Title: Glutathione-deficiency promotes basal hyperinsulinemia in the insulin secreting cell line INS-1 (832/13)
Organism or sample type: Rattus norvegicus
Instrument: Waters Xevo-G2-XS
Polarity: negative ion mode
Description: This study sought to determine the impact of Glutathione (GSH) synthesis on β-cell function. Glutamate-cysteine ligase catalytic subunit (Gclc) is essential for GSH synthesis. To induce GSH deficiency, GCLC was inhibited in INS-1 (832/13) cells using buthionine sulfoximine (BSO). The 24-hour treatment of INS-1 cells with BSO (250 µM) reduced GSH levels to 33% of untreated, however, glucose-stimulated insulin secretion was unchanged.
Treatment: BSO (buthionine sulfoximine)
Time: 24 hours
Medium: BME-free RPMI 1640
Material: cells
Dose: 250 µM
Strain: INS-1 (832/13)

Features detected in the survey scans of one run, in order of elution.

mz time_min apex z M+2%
301.931 3.07 1.6e4 - -
379.908 3.07 9.2e3 - -
140.768 3.08 1.8e4 - -
318.934 3.08 6.2e3 - -
95.933 3.09 4.8e4 - -
502.277 3.09 1.0e4 - -
96.940 3.09 6.7e3 - -
836.545 3.09 7.7e4 1 24
140.256 3.09 5.3e4 - -
362.895 3.09 5.5e3 - -
403.944 3.09 5.0e3 - -
810.531 3.10 3.4e4 1 -
478.293 3.10 2.9e4 1 -
893.557 3.11 8.9e3 1 -
782.498 3.11 6.3e3 - -
812.544 3.12 1.2e4 1 18
476.278 3.12 9.5e3 1 -
895.569 3.13 1.0e4 1 72
265.046 3.13 6.1e3 - -
935.568 3.13 5.6e3 1 -
224.067 3.13 5.3e3 - -
258.052 3.13 5.1e3 - -
869.553 3.13 2.6e4 1 -
404.940 3.13 9.3e3 - -
476.273 3.13 6.9e3 1 -
267.000 3.13 5.8e3 - -
937.581 3.13 5.3e3 1 31
302.928 3.14 3.0e4 1 -
907.536 3.14 2.9e4 1 -
867.539 3.14 1.8e4 1 -
786.529 3.14 9.6e3 1 -
344.975 3.14 7.0e3 - -
784.512 3.14 5.0e3 1 -
909.551 3.14 7.1e4 1 59
452.279 3.14 2.8e4 1 -
285.127 3.14 1.7e4 1 -
987.509 3.14 4.9e3 1 -
885.853 3.15 6.0e4 1 -
911.567 3.15 4.3e4 1 25
883.838 3.15 3.3e4 - -
886.098 3.15 1.5e4 - -
843.543 3.15 1.4e4 1 26
943.499 3.15 1.3e4 1 50
979.469 3.15 8.5e3 1 77
941.487 3.15 7.0e3 1 -
989.525 3.15 6.8e3 1 26
788.543 3.15 5.6e3 1 25
884.080 3.15 5.4e3 - -
450.260 3.15 5.1e3 1 -
871.540 3.16 2.1e4 - -
760.515 3.16 8.9e3 1 16
873.550 3.16 6.8e3 1 19
855.505 3.17 2.2e4 1 -
857.815 3.17 2.1e4 - -
242.959 3.17 9.0e3 - -
915.470 3.17 6.3e3 1 57
288.097 3.18 7.5e3 1 -
235.074 3.18 6.8e3 - -
861.551 3.19 5.3e4 1 19
402.043 3.19 1.2e4 1 41
831.502 3.19 1.5e4 - -
327.265 3.19 1.1e4 1 -
514.284 3.19 7.6e3 - -
833.521 3.20 7.6e4 - -
398.264 3.21 1.2e4 1 -
366.065 3.22 1.5e4 - -
805.489 3.22 8.9e3 1 -
248.973 3.22 4.9e3 - -
243.169 3.23 5.1e3 - -
807.504 3.23 3.0e4 1 -
255.212 3.23 3.0e4 - -
254.209 3.23 1.8e4 - -
261.054 3.23 8.9e3 - -
277.186 3.24 1.7e4 - -
336.898 3.25 8.5e3 1 -
265.049 3.26 1.4e4 - -
400.104 3.26 4.9e3 - -
473.145 3.27 1.5e4 1 -
156.041 3.27 7.6e3 - -
266.034 3.28 1.5e4 - -
188.083 3.29 1.8e4 - -
668.436 3.30 5.3e3 1 -
308.140 3.32 2.3e4 1 -
224.104 3.32 1.2e4 1 -
388.106 3.32 1.0e4 1 40
180.052 3.34 1.1e4 1 -
135.030 3.34 8.0e3 - -
674.390 3.34 7.1e3 1 -
138.029 3.34 6.0e3 - -
276.103 3.35 7.5e3 - -
275.093 3.35 6.2e3 - -
549.101 3.35 7.4e3 1 -
514.284 3.36 3.6e4 1 8
237.090 3.36 1.3e4 - -
360.934 3.36 6.5e3 1 -
134.884 3.37 5.9e3 - -
314.102 3.37 5.4e3 - -
275.090 3.38 7.4e3 - -
448.693 3.38 7.1e3 1 -
303.050 3.38 5.1e3 - -
448.520 3.38 4.0e4 1 -
217.061 3.38 5.2e3 - -
181.051 3.39 5.2e3 - -
239.188 3.40 8.3e4 - -
238.186 3.40 1.8e4 - -
442.140 3.40 8.7e3 - -
540.178 3.40 6.9e3 - -
229.153 3.40 5.6e3 - -
235.146 3.41 2.4e4 1 -
258.099 3.41 7.5e3 - -
293.150 3.41 6.1e3 - -
490.264 3.41 1.6e4 1 -
154.946 3.41 1.4e4 - -
189.052 3.41 8.6e3 - -
358.198 3.41 5.6e3 - -
308.201 3.42 2.4e4 - -
307.197 3.42 1.7e4 - -
306.194 3.42 5.5e3 - -
260.069 3.42 1.5e4 - -
270.218 3.42 7.1e3 - -
350.184 3.43 1.0e4 - -
257.145 3.43 8.8e3 - -
597.299 3.43 8.7e3 - -
224.168 3.43 2.5e4 - -
166.250 3.43 1.7e4 - -
106.979 3.43 1.5e4 - -
297.075 3.43 1.3e4 - -
178.017 3.43 1.1e4 - -
286.141 3.43 1.1e4 - -
79.956 3.43 1.1e4 - -
456.210 3.43 8.3e3 - -
313.236 3.43 8.0e3 - -
124.005 3.43 6.9e3 - -
488.089 3.43 6.8e3 - -
202.071 3.43 6.2e3 - -
329.257 3.43 6.1e3 - -
667.189 3.43 5.5e3 1 -
494.383 3.43 5.4e3 1 -
343.211 3.43 5.0e3 - -
201.071 3.44 7.0e4 - -
210.017 3.44 5.9e4 1 -
225.172 3.44 5.9e4 - -
287.143 3.44 5.8e4 - -
124.990 3.44 5.1e4 - -
300.037 3.44 3.3e4 - -
309.100 3.44 2.9e4 1 -
293.181 3.44 1.9e4 - -
221.128 3.44 1.4e4 - -
292.178 3.44 1.3e4 - -
137.986 3.44 1.1e4 - -
158.027 3.44 1.1e4 - -
337.060 3.44 9.7e3 1 47
345.253 3.44 8.9e3 - -
329.090 3.44 7.1e3 - -
227.066 3.44 6.6e3 - -
223.167 3.44 6.6e3 - -
496.399 3.44 6.4e3 1 -
344.250 3.44 6.1e3 - -
243.138 3.44 5.9e3 - -
236.020 3.44 5.9e3 - -
403.303 3.44 5.4e3 - -
258.056 3.45 6.8e3 - -
407.278 3.45 4.5e4 1 5
197.956 3.45 2.9e4 - -
222.990 3.45 2.3e4 - -
302.928 3.45 2.0e4 1 15
200.951 3.45 1.0e4 - -
540.176 3.45 7.6e3 1 43
194.047 3.45 7.4e3 - -
242.959 3.45 4.9e3 - -
259.921 3.46 3.5e4 - -
371.103 3.46 2.8e4 1 37
260.919 3.46 2.3e4 - -
282.956 3.46 9.6e3 - -
301.932 3.46 8.4e3 - -
252.940 3.46 8.3e3 - -
344.974 3.46 5.4e3 - -
257.924 3.46 5.0e4 - -
276.930 3.46 4.7e4 - -
330.917 3.46 3.6e4 1 42
380.906 3.46 2.7e4 1 16
300.968 3.46 2.4e4 - -
214.913 3.46 2.3e4 1 11
379.908 3.46 1.3e4 - -
275.933 3.46 9.8e3 - -
311.911 3.46 9.4e3 - -
362.896 3.46 7.5e3 1 27
329.922 3.46 7.3e3 - -
318.888 3.46 6.6e3 - -
468.369 3.46 5.9e3 - -
312.908 3.47 4.4e4 1 42
234.926 3.47 8.5e3 - -
256.962 3.47 7.2e3 - -
196.994 3.47 6.1e3 - -
403.944 3.47 5.9e3 - -
404.941 3.47 1.2e4 - -
360.934 3.47 8.8e3 - -
134.888 3.47 6.0e3 - -
256.958 3.48 7.7e3 - -
219.045 3.48 1.7e4 - -
172.957 3.48 1.5e4 - -
249.054 3.49 2.6e4 - -
348.054 3.49 9.1e3 - -
166.834 3.49 7.7e3 - -
182.011 3.49 5.4e3 - -
222.076 3.50 2.2e4 - -
440.873 3.50 9.9e3 1 23
236.057 3.51 2.3e4 - -
164.837 3.51 1.7e4 - -
161.841 3.51 1.3e4 - -
163.838 3.51 5.2e3 - -
336.898 3.51 2.1e4 1 19
192.065 3.51 1.0e4 1 -
396.864 3.51 7.6e3 1 -
208.933 3.52 2.7e4 1 42
293.182 3.52 1.6e4 - -
159.844 3.52 1.3e4 - -
295.107 3.52 1.1e4 1 41
292.178 3.52 9.8e3 - -
233.923 3.52 6.4e3 - -
164.071 3.52 6.4e4 1 -
232.925 3.52 4.3e4 1 -
330.168 3.52 3.4e4 - -
329.165 3.52 2.6e4 - -
286.910 3.52 1.2e4 1 39
328.162 3.52 9.7e3 - -
292.891 3.52 5.0e3 - -
460.305 3.53 5.6e3 1 -
250.151 3.53 8.1e4 - -
407.278 3.53 3.7e4 1 4
208.061 3.53 2.2e4 1 10
221.058 3.53 9.2e3 - -
501.201 3.53 5.8e3 - -
503.198 3.53 5.1e3 1 42
207.161 3.54 4.0e4 - -
597.183 3.54 2.7e4 1 43
162.839 3.54 2.1e4 - -
155.911 3.54 2.0e4 - -
206.159 3.54 1.8e4 - -
157.907 3.54 1.5e4 - -
249.145 3.54 1.1e4 - -
252.442 3.54 1.1e4 2 -
242.120 3.54 6.2e3 - -
555.351 3.54 9.0e3 1 -
346.075 3.54 6.5e3 - -
248.973 3.56 1.3e4 - -
118.040 3.56 6.9e3 - -
147.030 3.57 3.3e4 - -
134.893 3.57 1.0e4 - -
119.035 3.57 5.5e3 - -
223.039 3.58 2.2e4 - -
132.011 3.59 8.7e3 - -
221.013 3.60 9.6e3 - -
186.044 3.60 8.1e4 - -
270.976 3.60 1.6e4 - -
89.023 3.60 1.4e4 - -
221.010 3.61 1.1e4 - -
201.025 3.65 6.6e3 1 -
568.268 3.65 5.8e3 1 -
213.077 3.65 5.1e4 - -
222.990 3.66 5.0e3 - -
111.018 3.66 5.0e3 - -
267.067 3.68 3.6e4 - -
207.113 3.68 7.7e3 - -
524.298 3.68 1.5e4 1 6
180.051 3.68 8.1e3 - -
269.108 3.70 8.6e3 - -
431.227 3.73 5.3e3 - -
263.402 3.74 4.4e4 - -
321.065 3.74 2.3e4 1 35
214.071 3.74 1.9e4 1 -
348.084 3.74 1.2e4 - -
454.151 3.74 7.4e3 1 13
142.049 3.74 3.6e4 1 -
531.155 3.76 6.2e4 1 11
189.039 3.76 1.3e4 - -
174.076 3.76 1.2e4 1 -
201.070 3.77 4.2e4 1 -
513.110 3.77 1.8e4 1 11
167.082 3.77 1.3e4 1 -
158.027 3.77 1.0e4 1 -
436.103 3.77 9.5e3 1 -
330.037 3.77 6.6e3 - -
303.018 3.77 1.1e4 1 39
197.807 3.78 1.0e4 - -
267.067 3.78 2.1e4 1 -
250.089 3.78 5.2e3 - -
195.810 3.79 7.8e3 - -
130.086 3.79 1.3e4 - -
619.288 3.80 4.7e4 1 16
262.091 3.81 8.1e3 - -
599.320 3.81 4.3e4 1 5
235.039 3.81 1.8e4 - -
161.841 3.82 5.3e3 - -
159.844 3.82 5.2e3 - -
597.305 3.83 2.2e4 1 -
526.166 3.83 1.5e4 - -
258.922 3.83 6.3e3 - -
236.133 3.85 2.5e4 - -
235.130 3.85 5.2e3 - -
237.138 3.86 5.5e4 - -
227.103 3.86 5.2e3 - -
215.081 3.87 1.5e4 1 -
167.012 3.88 1.3e4 1 -
124.007 3.88 5.5e3 - -
526.286 3.88 6.6e3 1 -
571.289 3.89 1.6e4 1 6
267.067 3.89 6.3e3 - -
619.289 3.90 3.2e4 1 -
160.841 3.90 1.8e4 - -
255.824 3.90 1.0e4 - -
255.821 3.91 1.1e4 1 99
219.845 3.91 1.0e4 - -
221.841 3.91 6.3e3 - -
599.320 3.91 2.5e4 1 7
201.025 3.91 1.4e4 1 16
597.304 3.93 1.5e4 1 -
526.396 3.94 6.3e3 - -
255.232 3.95 9.7e3 - -
241.168 3.95 6.3e3 - -
263.106 3.95 9.2e3 - -
94.979 3.96 5.7e3 - -
164.304 3.96 6.1e4 - -
192.051 3.97 6.2e3 - -
253.048 3.98 8.4e3 - -
164.306 3.98 6.7e4 - -
164.919 3.98 1.4e4 - -
173.101 3.99 4.0e4 - -
571.289 3.99 2.6e4 1 5
351.131 3.99 1.8e4 - -
172.097 3.99 1.6e4 - -
103.054 3.99 1.5e4 1 -
246.074 3.99 1.0e4 - -
325.184 3.99 7.4e3 1 -
217.031 3.99 6.7e3 - -
258.056 3.99 9.7e3 - -
237.090 3.99 5.6e3 - -
121.028 3.99 5.6e3 1 -
256.060 4.00 2.7e4 - -
390.143 4.00 7.9e3 - -
267.067 4.00 7.1e3 - -
398.108 4.00 1.6e4 - -
656.400 4.00 9.0e3 1 11
569.275 4.00 6.2e3 1 -
464.301 4.01 4.6e4 1 4
261.041 4.01 1.1e4 1 -
469.143 4.01 8.3e3 1 40
373.102 4.01 7.7e3 1 -
540.177 4.01 6.5e3 - -
267.063 4.01 6.3e3 - -
360.177 4.01 5.5e3 1 -
116.049 4.02 4.2e4 1 -
142.066 4.02 2.0e4 1 -
203.342 4.02 1.9e4 - -
159.092 4.02 1.0e4 1 -
442.140 4.02 8.4e3 - -
429.153 4.02 6.1e3 1 -
400.101 4.02 5.2e3 - -
288.059 4.02 5.1e3 1 -
342.167 4.03 2.2e4 - -
371.104 4.03 1.9e4 - -
298.140 4.03 9.3e3 - -
367.104 4.04 2.8e4 1 6
283.029 4.08 7.0e3 - -
366.108 4.08 6.6e3 - -
356.158 4.08 5.3e3 - -
267.063 4.08 5.0e3 - -
283.163 4.08 4.6e4 - -
130.843 4.08 2.4e4 - -
135.103 4.08 1.4e4 - -
217.028 4.08 1.0e4 - -
317.148 4.08 1.0e4 1 -
414.245 4.08 9.1e3 1 19
305.145 4.08 6.6e3 - -
304.141 4.08 5.1e3 - -
130.350 4.09 6.4e4 - -
136.107 4.09 5.0e4 - -
215.033 4.09 3.6e4 - -
476.260 4.09 3.4e4 1 5
349.125 4.09 2.2e4 1 36
282.085 4.09 1.1e4 - -
343.171 4.09 8.3e3 1 18
160.840 4.09 1.2e4 1 99
258.922 4.09 1.2e4 - -
195.135 4.09 5.2e3 - -
272.099 4.10 6.5e3 1 19
210.153 4.12 7.3e3 - -
251.071 4.12 4.2e4 - -
311.182 4.13 9.1e3 - -
310.181 4.13 6.0e3 - -
357.063 4.13 8.8e3 1 -
369.177 4.16 6.2e3 - -
413.202 4.17 1.7e4 1 -
226.150 4.19 1.2e4 - -
225.147 4.19 5.6e3 - -
295.105 4.19 9.6e3 1 34
153.065 4.20 5.5e4 1 -
195.134 4.20 1.1e4 - -
128.034 4.20 1.1e4 - -
179.054 4.20 7.8e3 - -
